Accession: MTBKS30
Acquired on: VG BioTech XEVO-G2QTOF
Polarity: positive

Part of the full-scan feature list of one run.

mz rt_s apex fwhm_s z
246.096 91 1.0e3 1 -
230.990 91 7.7e2 7 -
202.950 91 5.3e2 3 -
175.023 91 6.7e2 4 1
264.103 91 6.1e2 1 -
188.095 91 5.8e2 1 -
437.980 91 6.2e2 1 -
246.097 92 8.6e2 4 -
291.950 92 4.6e2 2 -
409.018 92 4.0e2 2 -
201.958 92 5.6e2 1 -
130.021 92 4.2e2 2 -
438.984 93 5.2e2 1 -
437.984 93 4.1e2 1 -
335.937 93 5.5e2 1 1
201.957 93 3.9e2 4 -
393.988 94 6.1e2 3 -
130.049 94 5.3e2 10 -
264.107 94 4.7e2 4 -
130.966 96 5.1e2 7 -
188.091 96 9.2e2 7 -
160.108 96 6.2e2 5 -
130.968 96 4.7e2 3 -
202.952 97 6.9e2 8 -
182.081 97 5.0e2 4 -
308.093 100 8.5e2 2 -
202.951 101 8.1e2 1 -
141.958 102 1.0e3 6 -
308.094 104 1.0e3 2 -
202.951 104 7.7e2 7 -
229.154 105 6.2e2 2 -
241.152 105 6.2e2 1 1
188.091 105 3.7e2 3 -
333.136 105 4.4e2 2 -
277.069 106 5.1e2 2 -
101.023 106 1.1e3 3 -
175.082 106 4.6e2 2 -
228.123 107 9.8e2 3 -
241.155 107 8.3e2 3 -
158.001 107 3.8e2 1 -
136.075 107 8.9e2 3 1
221.092 108 1.1e3 3 1
175.086 108 7.8e2 3 -
86.099 108 7.0e2 1 -
183.083 108 3.9e2 1 -
228.122 108 4.7e2 1 -
170.044 109 4.4e2 1 -
328.122 109 4.5e2 1 -
130.086 109 4.8e2 3 -
307.082 109 6.3e2 4 -
138.091 109 8.1e2 3 -
133.104 109 4.7e2 1 -
166.072 110 6.4e2 4 -
308.089 110 8.3e2 4 -
202.951 110 7.2e2 6 -
141.958 110 8.4e2 6 -
170.045 110 4.5e2 3 -
241.154 110 6.9e2 5 -
307.084 111 6.3e2 2 -
352.141 111 3.9e2 3 -
308.099 111 4.2e2 1 -
269.102 112 4.1e2 1 -
139.001 112 3.8e2 5 -
136.062 112 5.8e2 3 -
128.949 112 5.3e2 1 -
181.049 113 6.6e2 2 1
308.091 114 6.1e2 3 1
158.003 114 4.1e2 2 -
152.058 115 4.5e2 1 -
198.148 115 5.8e2 1 -
130.966 115 7.4e2 2 -
229.157 115 5.4e2 3 -
308.096 115 3.8e2 1 -
202.951 115 7.1e2 4 -
259.077 116 4.3e2 1 -
182.985 116 3.9e2 5 -
241.157 116 3.8e2 2 -
267.098 116 7.0e2 2 -
198.149 117 8.1e2 3 -
140.107 117 1.1e3 4 -
299.067 117 4.6e2 3 -
229.155 117 6.6e2 4 -
467.056 118 3.8e2 1 -
411.064 118 1.1e3 1 -
139.041 118 5.3e2 1 -
189.094 118 3.8e2 1 -
165.049 118 5.2e2 1 -
307.084 118 4.1e2 2 -
184.060 118 5.1e2 1 -
325.139 118 1.1e3 3 -
467.049 118 5.2e2 2 -
147.064 118 3.9e2 1 -
169.977 119 4.0e2 1 -
165.059 119 4.6e2 1 -
337.091 119 8.3e2 2 1
184.061 119 6.8e2 1 -
221.090 119 6.5e2 1 -
396.166 120 4.1e2 1 -
308.090 120 5.7e2 2 -
139.041 120 5.3e2 1 -
357.105 120 3.8e2 1 -
165.054 120 6.9e2 3 -
426.025 121 9.7e2 6 -
139.038 121 7.2e2 2 -
467.054 121 6.1e2 4 -
165.058 121 4.8e2 1 -
147.065 121 6.8e2 6 -
217.072 121 5.1e2 4 -
337.093 121 1.2e3 2 1
157.050 121 7.0e2 2 1
139.039 121 6.4e2 3 -
175.087 121 1.1e3 3 1
498.010 121 3.8e2 1 -
111.041 122 4.7e2 1 -
111.044 122 6.1e2 2 -
129.055 123 6.1e2 5 -
305.064 123 4.9e2 1 -
383.152 123 4.3e2 1 -
313.092 123 5.2e2 1 -
209.092 123 5.0e2 2 -
432.229 124 6.1e2 1 1
202.951 124 5.5e2 1 -
229.108 124 5.4e2 2 -
337.089 124 4.9e2 1 -
308.091 124 4.7e2 1 -
152.079 124 9.4e2 3 -
371.145 124 4.0e2 3 -
383.144 124 3.8e2 2 -
145.050 124 6.4e2 2 -
158.000 124 3.7e2 1 -
432.219 124 7.1e2 2 -
166.086 124 3.8e2 4 -
127.039 124 5.1e2 3 -
180.100 124 4.2e2 1 -
233.982 124 4.5e2 2 -
318.042 125 3.9e2 3 -
202.953 125 5.3e2 2 -
166.074 125 5.2e2 1 -
229.105 125 4.4e2 1 -
145.051 125 3.9e2 2 -
166.069 125 3.9e2 3 -
181.049 125 7.0e2 4 -
342.136 125 1.2e3 2 1
141.959 127 4.5e2 10 -
538.127 127 4.1e2 5 -
180.089 127 1.1e3 3 -
300.148 128 3.7e2 1 -
300.145 129 4.2e2 3 -
345.146 129 5.4e2 3 -
88.112 129 4.4e2 1 -
150.073 130 4.9e2 3 -
144.103 130 4.6e2 3 -
426.027 131 4.0e2 0 -
271.077 131 6.1e2 1 1
411.067 131 8.2e2 3 -
467.053 131 6.4e2 0 -
111.044 131 4.2e2 2 -
129.054 131 5.7e2 2 -
106.064 132 4.1e2 1 -
139.039 132 1.0e3 3 -
327.109 132 4.1e2 1 1
467.043 132 5.5e2 1 -
308.091 132 4.1e2 2 -
147.064 132 5.5e2 3 -
443.160 132 3.8e2 1 -
111.020 132 4.2e2 1 -
371.108 132 4.0e2 1 -
157.049 132 7.0e2 4 -
371.097 133 5.6e2 2 -
158.003 133 4.3e2 8 -
247.130 133 9.3e2 2 -
206.048 133 5.3e2 4 -
356.105 134 5.8e2 4 -
353.087 134 4.0e2 2 -
141.958 134 4.6e2 5 -
158.002 134 6.7e2 1 -
84.044 134 3.8e2 1 -
337.090 135 4.3e2 2 -
167.070 135 5.0e2 4 -
202.951 135 5.7e2 4 -
127.039 135 5.4e2 4 1
128.950 135 5.7e2 3 -
517.158 136 6.7e2 1 -
169.976 136 3.9e2 0 -
138.091 137 6.8e2 2 -
202.948 137 4.7e2 2 -
121.065 137 6.9e2 3 -
149.060 137 5.8e2 2 -
202.951 137 5.4e2 4 -
158.070 137 1.1e3 2 2
517.155 137 1.0e3 1 1
121.084 137 9.8e2 2 -
361.141 138 7.1e2 3 -
131.049 138 5.8e2 2 -
169.978 138 4.4e2 2 -
325.091 138 5.1e2 2 -
542.224 138 9.1e2 2 1
186.957 138 3.8e2 2 -
198.084 139 6.3e2 4 -
127.075 139 6.7e2 3 -
415.100 140 9.3e2 4 -
181.085 140 4.0e2 1 -
165.055 140 8.2e2 3 -
183.065 140 3.8e2 4 -
135.069 140 3.9e2 1 -
358.086 140 4.1e2 1 -
137.060 141 5.2e2 4 -
202.949 141 6.0e2 3 -
186.957 141 4.2e2 4 -
158.003 142 5.6e2 3 -
141.959 142 4.4e2 3 -
111.018 142 4.5e2 1 -
182.985 142 5.0e2 5 -
251.138 143 4.8e2 2 -
130.966 143 8.6e2 5 -
331.079 144 3.7e2 2 -
169.049 144 9.5e2 2 1
128.950 144 5.1e2 4 -
709.210 145 4.3e2 1 -
251.140 145 3.8e2 2 -
299.140 145 4.8e2 3 -
355.151 146 7.5e2 1 1
202.949 147 4.6e2 1 -
710.195 147 8.2e2 1 -
762.118 147 6.5e2 1 -
182.080 147 5.9e2 3 -
158.081 147 4.7e2 1 -
177.054 147 6.8e2 2 -
706.171 147 4.4e2 1 -
516.123 147 8.6e2 1 -
726.231 147 4.8e2 1 -
157.048 147 5.1e2 1 -
748.160 147 4.2e2 1 -
497.109 147 5.1e2 1 -
337.139 148 3.8e2 1 -
158.082 148 6.0e2 2 -
706.166 148 7.3e2 1 -
175.060 148 5.4e2 4 -
1415.383 148 4.0e2 1 -
1418.415 148 4.0e2 1 -
298.163 148 3.9e2 1 -
338.098 148 4.2e2 1 -
735.652 148 4.0e2 2 -
354.089 148 3.8e2 1 -
296.150 148 1.1e3 2 1
519.126 148 5.4e2 1 -
342.069 148 4.7e2 3 -
516.231 148 4.0e2 1 -
519.141 148 9.4e2 4 -
1417.409 148 6.3e2 1 -
690.188 148 6.0e2 1 -
736.660 148 6.2e2 1 2
382.061 148 5.3e2 4 -
353.090 148 4.8e2 2 -
1417.369 148 7.2e2 1 1
147.065 149 3.9e2 4 -
141.958 149 4.2e2 2 -
135.044 149 9.9e2 4 -
482.208 149 3.9e2 1 -
500.131 149 1.1e3 3 -
689.183 149 1.1e3 1 -
1415.372 149 6.0e2 2 -
129.054 149 5.6e2 2 -
309.097 149 4.6e2 1 -
193.071 149 1.1e3 3 -
708.178 149 1.0e3 1 -
1417.390 149 9.4e2 2 -
396.130 149 8.6e2 3 -
179.033 149 8.5e2 4 -
281.099 149 4.2e2 1 -
736.652 149 3.8e2 1 2
354.095 149 6.9e2 1 -
371.098 149 4.2e2 1 -
157.049 149 9.0e2 3 -
393.059 149 4.5e2 1 -
447.107 149 4.1e2 1 -
1416.369 149 3.8e2 3 -
181.049 149 8.0e2 3 -
182.983 149 3.7e2 1 -
111.044 150 5.3e2 1 -
762.108 150 5.3e2 2 -
497.103 150 6.0e2 1 -
391.042 150 5.3e2 3 -
338.094 150 5.3e2 2 -
690.173 150 6.7e2 4 -
139.038 150 7.3e2 3 -
726.222 150 6.5e2 3 -
747.152 150 9.3e2 3 -
559.108 150 3.8e2 3 -
497.113 150 5.7e2 1 -
736.667 150 4.1e2 1 -
711.203 150 5.8e2 4 -
356.109 150 1.1e3 1 -
298.160 150 6.8e2 1 -
151.039 150 5.1e2 1 -
371.092 150 4.8e2 1 -
320.169 150 4.4e2 3 -
690.162 150 4.2e2 1 -
353.085 151 9.6e2 4 -
396.127 151 6.7e2 1 -
298.164 151 8.2e2 3 1
762.121 151 4.1e2 1 -
727.215 151 4.7e2 2 -
735.656 151 3.9e2 1 2
323.053 151 5.1e2 2 -
762.107 151 4.8e2 1 -
339.161 151 5.5e2 1 -
339.155 151 6.8e2 2 -
353.079 151 6.0e2 1 -
339.146 151 4.1e2 1 -
356.104 152 5.4e2 1 -
393.055 152 3.9e2 1 -
295.061 152 6.6e2 3 -
690.176 152 4.0e2 1 -
141.959 152 3.8e2 2 -
240.157 152 5.2e2 1 -
128.950 153 4.6e2 2 -
295.059 153 4.2e2 1 -
706.187 153 4.4e2 2 -
111.020 153 4.0e2 3 -
335.109 153 4.1e2 1 -
202.952 153 4.1e2 4 -
707.171 153 6.9e2 1 -
691.204 154 8.2e2 1 -
135.101 154 4.1e2 1 -
158.003 154 6.0e2 6 -
516.121 154 5.1e2 1 -
518.140 154 8.5e2 4 -
139.039 154 4.9e2 2 -
335.110 155 8.7e2 1 -
122.096 155 6.6e2 2 -
342.212 155 4.9e2 2 -
105.070 155 8.2e2 3 1
705.157 155 5.0e2 1 -
516.130 155 4.0e2 2 -
113.060 156 3.8e2 3 -
499.124 156 9.3e2 1 -
182.987 156 4.4e2 4 -
447.109 156 4.8e2 1 -
689.177 156 3.9e2 2 1
692.194 157 7.8e2 3 -
110.020 157 4.8e2 4 -
708.191 158 3.8e2 4 -
325.071 158 9.2e2 1 -
273.060 158 6.2e2 2 -
707.187 159 9.2e2 4 -
692.196 159 6.5e2 1 -
157.051 159 5.4e2 1 -
710.210 159 5.1e2 2 -
408.012 159 8.8e2 2 -
762.113 159 7.6e2 0 -
409.019 159 4.4e2 3 -
193.071 159 8.2e2 3 -
288.019 159 4.8e2 1 -
394.055 159 4.2e2 1 -
157.049 159 4.9e2 2 1
449.042 159 9.4e2 1 -
139.038 159 4.0e2 0 -
871.228 159 4.5e2 1 -
288.016 160 6.4e2 6 -
1063.296 160 4.5e2 3 -
761.108 160 3.9e2 2 -
518.140 160 3.8e2 1 -
129.054 160 4.2e2 3 -
391.042 160 8.7e2 4 -
398.144 160 8.1e2 2 -
763.109 160 7.0e2 2 -
239.094 160 4.8e2 1 -
391.033 160 4.3e2 1 1
139.037 160 4.2e2 1 -
709.205 161 1.0e3 2 -
395.059 161 4.9e2 5 -
601.086 161 4.5e2 3 -
398.147 161 6.4e2 1 -
335.072 161 5.3e2 0 -
601.094 161 4.8e2 2 -
1115.219 161 4.2e2 1 -
400.160 161 1.2e3 3 1
1116.202 161 1.1e3 2 -
497.109 161 9.0e2 3 -
135.044 161 7.1e2 4 -
728.176 161 4.3e2 3 1
338.095 161 9.7e2 2 -
1472.312 161 4.9e2 3 -
1063.275 161 4.0e2 2 1
500.129 162 5.9e2 2 -
1118.183 162 6.6e2 1 1
1469.279 162 4.4e2 2 -
763.097 162 3.8e2 1 -
182.052 162 5.6e2 3 -
177.054 162 5.2e2 1 -
747.157 162 5.2e2 2 -
148.061 162 3.9e2 1 -
1115.202 162 1.0e3 1 -
871.230 162 7.4e2 1 1
1119.231 162 4.0e2 2 -
1115.182 162 6.5e2 1 -
707.177 162 9.8e2 6 -
193.067 162 3.9e2 1 -
135.040 162 4.3e2 1 -
